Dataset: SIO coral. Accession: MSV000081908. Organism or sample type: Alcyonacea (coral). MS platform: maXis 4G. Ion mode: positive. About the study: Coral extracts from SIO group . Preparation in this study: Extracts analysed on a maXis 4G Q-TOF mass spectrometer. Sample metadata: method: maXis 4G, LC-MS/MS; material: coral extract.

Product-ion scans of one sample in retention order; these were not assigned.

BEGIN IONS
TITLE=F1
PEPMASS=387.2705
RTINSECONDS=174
105.0706 30
136.9726 69
144.0780 21
154.9826 40
172.9957 32
177.0627 15
178.1206 113
179.1211 21
191.0099 22
196.1320 28
204.1230 17
205.1300 999
205.1945 14
206.1344 127
214.9909 36
223.1433 43
227.0558 21
230.1299 21
232.9961 14
242.1284 19
243.1314 20
246.1564 27
248.9731 23
299.1434 17
300.1408 28
308.9724 22
326.9834 28
351.2581 25
END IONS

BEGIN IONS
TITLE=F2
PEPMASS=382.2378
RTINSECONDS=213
105.0726 76
131.0510 250
140.0508 155
148.0738 55
157.0792 62
206.1184 51
230.1164 57
260.2012 55
276.1956 62
288.2294 85
318.2400 182
319.2479 78
380.2384 72
382.2374 999
END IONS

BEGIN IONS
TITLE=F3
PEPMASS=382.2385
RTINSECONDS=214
131.0486 53
137.0614 30
140.0543 55
148.0740 128
157.0750 20
162.0854 22
176.1022 56
178.0846 27
190.1210 27
224.1006 33
233.1874 33
248.1567 25
260.1972 44
261.2009 31
274.2164 26
277.1972 37
288.2296 55
304.2219 40
318.2380 257
319.2457 35
320.1798 21
352.2505 32
367.2466 27
382.2378 999
END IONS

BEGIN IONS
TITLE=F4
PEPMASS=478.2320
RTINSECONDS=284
116.0713 53
163.0589 50
184.0695 65
312.1897 58
450.2502 38
478.2316 999
END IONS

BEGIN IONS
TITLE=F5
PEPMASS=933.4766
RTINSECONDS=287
478.2323 999
479.2346 282
480.2296 226
480.4001 10
481.2319 63
482.2405 12
END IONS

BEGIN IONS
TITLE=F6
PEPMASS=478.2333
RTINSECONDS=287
110.9793 15
152.0865 11
184.0291 12
218.0545 14
220.1001 11
280.1604 14
289.1377 13
335.2028 13
350.1902 9
407.6868 12
426.2085 11
442.2546 13
443.2603 15
456.2525 8
458.1984 9
475.2256 21
475.7256 9
476.7155 9
478.2331 999
END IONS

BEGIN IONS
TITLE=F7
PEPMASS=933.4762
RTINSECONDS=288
478.2327 999
479.2357 240
480.2294 320
481.2322 52
482.2378 13
END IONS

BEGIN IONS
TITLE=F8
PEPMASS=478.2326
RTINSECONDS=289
109.1012 10
195.0938 13
210.9843 13
235.0956 14
239.0972 12
262.1437 14
312.1880 11
313.1721 14
330.1850 10
362.1726 12
424.2107 11
425.2281 11
427.2248 24
456.2549 15
458.2431 9
475.2242 13
475.6946 11
476.2185 11
478.2325 999
END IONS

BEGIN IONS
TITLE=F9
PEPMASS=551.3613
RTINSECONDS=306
117.0691 35
237.1489 36
255.1611 79
263.1305 163
265.1376 38
269.1434 40
279.1914 181
280.1947 72
281.1420 274
282.1469 72
287.1555 61
293.2086 61
295.1553 229
295.2139 41
296.1565 43
299.1498 291
300.1589 112
301.1604 43
302.1592 35
305.1540 57
313.1679 456
313.2605 44
314.1795 80
317.1624 47
331.1778 398
332.1836 59
520.3328 36
551.3615 999
END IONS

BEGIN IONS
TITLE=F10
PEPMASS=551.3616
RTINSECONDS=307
237.1521 31
251.1326 28
255.1649 24
263.1295 204
264.1341 81
269.1447 35
279.1920 561
280.1961 98
281.1403 339
282.1469 48
283.1486 33
287.1543 24
293.2064 260
294.2139 49
295.1563 169
296.1601 49
299.1525 421
300.1570 71
301.1656 31
313.1670 587
313.2369 22
314.1728 104
315.1715 27
317.1661 30
331.1773 391
332.1801 84
519.3373 37
551.3604 999
END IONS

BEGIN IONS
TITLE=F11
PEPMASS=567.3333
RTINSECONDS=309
146.9832 114
150.9794 96
151.0203 81
165.0358 170
175.0031 78
205.0683 120
209.0345 78
231.0813 153
233.0904 135
235.0956 92
277.0905 72
279.1028 333
280.1107 92
293.2100 89
294.2118 149
295.2158 80
297.1129 563
298.1130 96
315.1261 126
329.1381 400
330.1447 102
333.1400 90
534.3071 89
535.3054 293
536.3082 158
537.3107 74
565.3394 111
567.3325 999
END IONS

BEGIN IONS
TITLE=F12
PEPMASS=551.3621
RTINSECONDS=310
255.1588 12
263.1310 112
264.1316 14
269.1412 14
279.1925 999
280.1955 158
281.1414 245
281.1985 26
282.1438 34
283.1546 11
287.1520 17
293.2076 269
294.2112 51
295.1574 106
295.2123 12
296.1602 25
299.1517 233
300.1551 34
301.1659 24
313.1677 390
314.1709 74
317.1619 29
331.1788 249
332.1808 60
335.1751 11
551.3611 904
END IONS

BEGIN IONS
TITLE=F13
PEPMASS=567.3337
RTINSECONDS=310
151.0248 121
164.9969 105
165.0344 109
172.9883 111
178.9800 103
193.0642 101
213.0230 103
216.0036 95
229.0646 97
231.0824 125
231.1055 93
233.0965 182
278.0936 141
279.1040 446
280.1011 184
294.2084 101
297.1120 999
298.1158 313
311.1330 121
315.1246 153
329.1384 323
330.1433 165
333.1363 101
535.3051 486
536.3094 125
537.3080 101
565.3423 119
567.3346 995
END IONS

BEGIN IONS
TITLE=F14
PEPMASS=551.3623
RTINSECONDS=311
217.1297 15
239.1311 11
263.1310 130
264.1339 24
265.1486 12
269.1371 15
279.1925 769
280.1945 134
281.1415 272
281.2024 24
282.1449 42
293.2076 258
294.2102 36
295.1575 151
295.2154 13
296.1637 18
299.1526 240
300.1556 69
301.1648 29
313.1678 469
314.1693 56
317.1601 26
319.1740 11
331.1781 304
332.1805 52
333.1839 12
519.3354 15
551.3611 999
END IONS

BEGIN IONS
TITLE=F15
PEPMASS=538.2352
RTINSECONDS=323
262.1593 63
279.1904 999
280.1950 241
281.1934 75
285.1862 49
301.1844 64
302.1868 44
538.2304 119
END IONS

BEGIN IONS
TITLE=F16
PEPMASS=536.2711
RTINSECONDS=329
109.1033 80
241.1216 75
278.2204 65
279.1915 999
280.1961 172
281.1526 64
281.1960 80
302.1845 64
393.2160 60
536.2719 125
END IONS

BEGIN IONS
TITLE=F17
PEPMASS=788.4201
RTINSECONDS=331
455.2458 83
456.2587 39
457.2647 44
622.3112 38
701.8138 56
713.3971 54
744.4086 47
745.4402 77
788.4226 999
END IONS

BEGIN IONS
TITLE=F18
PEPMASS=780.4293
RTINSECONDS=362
366.1934 68
470.2473 102
778.0807 46
780.4323 999
END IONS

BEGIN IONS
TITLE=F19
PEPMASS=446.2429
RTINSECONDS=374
257.1824 51
395.2427 29
396.2480 59
446.2422 999
END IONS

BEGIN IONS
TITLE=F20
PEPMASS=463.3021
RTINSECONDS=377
117.0689 57
168.1397 139
181.1576 52
199.1023 52
221.1351 51
265.1827 54
283.1985 126
310.1310 51
343.1316 51
463.3019 999
END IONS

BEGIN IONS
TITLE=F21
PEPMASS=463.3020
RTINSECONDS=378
111.0413 52
113.0467 63
123.1201 61
212.1284 63
283.2054 76
310.2485 47
420.2629 74
428.2986 61
463.3006 999
END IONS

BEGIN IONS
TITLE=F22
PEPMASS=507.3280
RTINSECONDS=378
127.0338 111
141.0534 70
155.0671 60
168.1146 63
243.1237 114
390.1322 44
444.2079 77
487.3604 68
504.2837 423
505.2893 99
507.3277 999
END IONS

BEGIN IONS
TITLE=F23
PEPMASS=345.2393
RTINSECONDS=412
105.0726 23
121.0636 27
128.0429 34
135.0844 38
144.0540 34
167.1091 38
249.1810 31
299.2009 36
343.2258 25
345.2381 999
END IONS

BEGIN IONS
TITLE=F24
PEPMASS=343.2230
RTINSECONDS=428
121.0539 80
145.0994 70
175.0147 62
183.1140 60
254.2765 58
281.1885 54
282.2838 52
303.1576 62
341.1765 95
343.2221 999
END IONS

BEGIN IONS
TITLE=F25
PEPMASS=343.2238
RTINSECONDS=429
117.0691 49
131.0823 57
133.0686 48
133.0961 59
134.0541 64
135.0751 51
145.0994 56
148.1168 62
155.0853 57
159.1195 51
161.1066 75
185.1327 41
201.1651 62
209.1572 59
225.1365 49
233.1545 107
263.1747 39
281.1849 46
282.2708 44
299.1979 44
303.6942 59
304.1874 41
319.1618 43
343.2233 999
END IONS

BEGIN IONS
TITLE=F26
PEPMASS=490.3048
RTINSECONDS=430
105.0726 41
169.0171 39
229.1008 40
257.1503 60
276.1927 100
277.1969 61
297.1776 31
338.2965 29
362.2644 40
419.2549 30
443.2925 31
458.3225 27
459.3275 29
488.3625 27
490.3038 999
END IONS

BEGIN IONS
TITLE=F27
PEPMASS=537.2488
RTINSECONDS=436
148.0926 60
161.0965 60
409.2285 40
421.2006 68
422.2020 87
435.2109 98
436.2242 83
437.2293 231
438.2365 65
449.1938 88
450.1964 72
450.2348 58
451.1984 60
463.2118 88
464.2246 60
465.2604 45
466.2714 70
481.2142 43
481.2505 93
482.2620 48
491.2458 82
494.2281 73
508.2373 137
509.2523 133
510.2567 88
534.2720 48
535.2759 53
537.2477 999
END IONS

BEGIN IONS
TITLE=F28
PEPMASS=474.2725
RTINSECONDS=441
139.1066 84
161.0410 73
205.0705 77
295.2019 61
317.1792 54
474.2733 999
END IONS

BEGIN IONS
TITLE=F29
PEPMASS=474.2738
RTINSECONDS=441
121.0645 50
335.1898 45
400.2242 54
419.2600 57
474.2732 999
END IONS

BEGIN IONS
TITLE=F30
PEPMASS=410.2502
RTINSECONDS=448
105.0681 61
113.0287 95
129.0658 63
130.0638 92
133.0990 68
139.0455 86
145.1004 90
146.0928 70
147.1144 92
150.0352 59
153.0580 142
164.0532 90
166.0681 77
178.0713 102
190.0710 92
203.1006 124
206.1036 111
220.1179 101
234.1298 81
244.1385 79
245.1134 68
246.1353 102
261.1422 92
273.1425 68
276.1467 88
285.1431 124
325.1743 68
410.2501 999
END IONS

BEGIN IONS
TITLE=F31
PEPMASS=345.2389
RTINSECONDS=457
91.0506 58
93.0740 68
119.0896 53
120.0883 58
131.0830 56
137.0962 90
139.1072 51
142.0816 81
145.0984 50
146.1056 63
155.0871 45
181.0948 53
182.1080 60
187.1050 65
191.1793 60
199.1107 41
225.0852 70
247.1276 80
248.1342 53
251.2067 90
253.1927 65
304.7083 61
343.1904 108
345.2386 999
END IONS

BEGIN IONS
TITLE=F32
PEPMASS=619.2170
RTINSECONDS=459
105.0705 79
288.9444 85
307.2224 59
337.1026 57
375.1765 81
443.2245 188
457.1956 118
458.2055 70
470.2207 85
471.2191 111
472.2238 597
473.2275 302
474.2207 87
483.1806 61
486.2111 114
487.2175 181
488.2193 203
489.2165 68
497.1964 146
498.2034 306
499.2135 103
515.2031 146
531.1934 57
532.2101 330
533.2067 116
534.2194 83
559.1966 96
619.2146 999
END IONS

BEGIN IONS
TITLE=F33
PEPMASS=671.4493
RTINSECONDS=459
167.1091 30
205.1215 62
219.1015 29
307.2223 708
308.2273 170
309.2253 31
345.2374 52
387.1136 21
387.1429 39
387.2125 999
388.2147 279
389.1571 33
389.2189 35
391.2675 23
462.7647 32
465.1754 32
671.4481 23
END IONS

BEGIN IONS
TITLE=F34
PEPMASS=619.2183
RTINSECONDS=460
145.9918 85
299.1444 81
307.2213 124
446.2378 83
457.2002 249
458.2040 100
469.1980 97
470.2039 93
471.2163 311
472.2243 535
473.2226 214
474.1925 79
474.2441 193
483.1773 145
484.1859 139
486.2037 114
487.2137 122
488.2249 79
489.2296 137
497.1972 133
498.2074 251
500.2145 110
516.2123 79
532.2110 332
533.2081 135
534.2239 114
547.2355 79
619.2189 999
END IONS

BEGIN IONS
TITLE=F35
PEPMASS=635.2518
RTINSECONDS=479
321.2550 153
387.1981 168
451.2130 715
452.2173 141
465.2290 682
466.2375 502
474.2344 132
475.2520 126
491.2075 242
492.2172 284
493.2560 488
494.2684 215
501.2291 165
503.2421 500
509.2203 236
521.2551 485
522.2338 135
523.2335 272
536.2302 185
537.2469 365
538.1798 141
538.2548 999
547.2333 305
548.2549 150
549.2657 150
563.2281 197
565.2453 664
566.2581 206
END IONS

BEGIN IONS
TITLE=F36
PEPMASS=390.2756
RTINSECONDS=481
153.0646 48
154.0819 70
167.0305 59
251.0456 291
390.2769 999
END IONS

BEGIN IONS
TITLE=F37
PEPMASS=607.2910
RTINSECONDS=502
309.2792 14
431.1883 11
434.2434 22
446.2114 13
447.2177 31
448.2157 14
459.2177 9
460.2241 36
461.2321 46
462.2386 34
463.2430 12
473.2370 14
474.2454 10
487.2451 13
489.2624 16
505.2219 17
506.2342 13
507.2771 13
519.2355 23
533.2545 209
534.2586 122
535.2691 200
536.2734 78
537.2782 10
550.2488 16
578.2546 21
579.2607 15
607.2912 999
END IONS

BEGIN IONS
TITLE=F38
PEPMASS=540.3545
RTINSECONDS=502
171.1154 46
224.0855 45
257.2444 60
265.2473 31
276.1943 46
283.1698 36
283.2610 32
344.2502 46
399.2701 45
419.1831 35
421.2147 47
435.2462 46
437.2591 31
448.2144 56
449.2195 70
463.2325 47
494.2541 37
508.2798 42
509.2790 178
510.2775 59
521.4695 41
522.8107 56
536.2892 67
537.1090 40
537.2756 999
537.8691 50
538.2804 265
540.3475 101
END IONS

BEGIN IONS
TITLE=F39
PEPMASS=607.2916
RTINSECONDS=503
431.1854 8
434.2447 13
435.2484 6
447.2171 27
448.2213 9
459.2172 8
460.2251 37
461.2301 45
462.2367 16
463.2415 7
473.2324 10
487.2470 6
489.2645 13
492.2498 5
505.2210 15
506.2276 18
507.2366 6
507.2744 10
517.2562 9
519.2401 17
533.2541 221
534.2573 92
535.2692 171
536.2711 56
537.2775 13
578.2562 8
579.2961 10
607.2917 999
END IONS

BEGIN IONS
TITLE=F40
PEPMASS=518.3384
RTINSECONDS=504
111.0409 63
202.1221 81
248.1335 91
251.0295 69
333.1854 79
472.2932 65
483.3621 77
507.8497 73
516.3286 143
518.3351 999
END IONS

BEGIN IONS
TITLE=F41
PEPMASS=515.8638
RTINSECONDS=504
133.0864 550
144.0443 749
177.1132 799
220.1470 683
248.1308 999
283.1753 433
384.2334 583
456.3037 716
457.3143 533
482.3090 633
END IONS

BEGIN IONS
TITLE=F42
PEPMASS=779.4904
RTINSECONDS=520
181.0474 260
185.0421 114
201.0330 112
243.0876 122
285.2381 161
301.0863 321
302.0980 109
315.1018 253
349.2328 173
357.1581 161
373.1137 150
385.1870 168
415.1525 133
425.2152 76
469.2746 530
470.2807 175
541.2946 392
542.2974 151
555.3103 211
562.4535 110
583.3489 82
611.3788 102
652.4156 80
653.4299 104
684.4085 139
748.4681 99
761.4799 212
779.4899 999
END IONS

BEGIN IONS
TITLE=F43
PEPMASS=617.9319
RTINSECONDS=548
133.0783 674
134.0877 314
159.1010 415
177.1130 662
283.1692 370
284.1814 404
293.1303 561
329.2071 348
333.1925 415
348.0408 404
359.2189 326
377.2073 370
463.2547 270
485.4286 449
609.4208 337
609.9234 528
615.3757 393
615.4437 505
615.9597 606
616.3752 270
617.9267 999
END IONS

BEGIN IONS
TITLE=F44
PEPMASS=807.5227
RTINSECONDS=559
146.1042 88
181.0422 115
185.0413 186
201.0374 106
243.0834 100
301.0875 387
313.2731 100
349.2341 100
373.1104 302
377.2677 128
385.1827 189
413.1786 124
415.1524 104
429.1780 107
443.1862 133
457.2015 109
485.2413 168
497.3073 366
498.3146 121
513.2704 97
555.3154 88
569.3281 293
597.3532 89
625.3893 92
669.4109 130
721.4542 131
789.5049 130
807.5225 999
END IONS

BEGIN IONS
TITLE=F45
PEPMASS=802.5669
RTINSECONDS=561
95.0867 132
147.1151 126
217.1615 117
239.2307 128
241.1965 119
259.2019 220
269.1708 141
313.2719 999
314.2764 150
333.2422 361
334.2457 117
349.2388 110
373.1137 132
413.2630 411
443.1867 110
467.3752 173
468.3723 123
475.3195 135
497.3051 287
507.4023 386
508.4089 137
569.3202 135
587.4610 137
589.4816 707
625.3903 108
651.4438 130
750.5127 126
802.5632 128
END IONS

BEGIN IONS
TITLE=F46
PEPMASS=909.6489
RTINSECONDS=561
153.0604 70
173.1297 70
177.1107 106
392.8182 76
397.2309 49
515.3652 127
517.3825 84
904.6995 59
905.6882 211
906.7001 76
909.6506 999
END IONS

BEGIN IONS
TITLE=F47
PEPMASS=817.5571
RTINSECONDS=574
163.1198 67
166.0964 67
184.0708 123
301.1430 199
302.1237 47
302.1455 54
339.2947 101
413.2666 999
414.0844 86
414.2690 207
425.2670 61
427.2096 61
427.2798 755
428.2834 313
429.2366 164
429.2899 60
430.2242 60
539.2870 48
814.5950 50
815.5344 89
817.5498 48
END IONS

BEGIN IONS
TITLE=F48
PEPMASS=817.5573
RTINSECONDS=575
133.0897 137
152.0863 83
167.0345 73
171.0060 60
184.0713 243
189.0202 50
202.1208 67
301.1406 81
315.1472 112
413.2660 999
414.2688 316
415.2763 50
425.2695 102
426.2719 56
427.2797 856
428.2823 272
429.2409 147
429.2838 71
799.5968 56
814.5836 50
END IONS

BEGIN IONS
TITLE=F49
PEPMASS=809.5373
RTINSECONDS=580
133.0736 92
165.1250 114
181.0450 124
185.0414 104
201.0384 126
227.0510 112
239.2375 122
301.0910 100
313.2730 83
329.1244 102
385.1799 94
414.2742 104
415.2748 100
423.2748 120
425.2173 98
443.1925 191
453.2139 98
465.2053 122
497.3076 214
498.3060 191
553.6932 92
569.3300 238
570.3433 90
583.3501 118
721.4482 397
722.4500 488
791.5466 110
809.5347 999
END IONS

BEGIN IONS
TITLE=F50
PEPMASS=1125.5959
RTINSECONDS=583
562.2911 33
563.3002 999
564.3039 408
565.3052 106
566.3074 24
END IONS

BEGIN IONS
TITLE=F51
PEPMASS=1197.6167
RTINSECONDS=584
561.2786 167
562.2824 66
563.3010 999
564.2345 57
564.3016 471
565.3107 128
566.3124 53
635.2366 53
635.3211 693
636.2612 79
636.3251 145
637.3190 114
END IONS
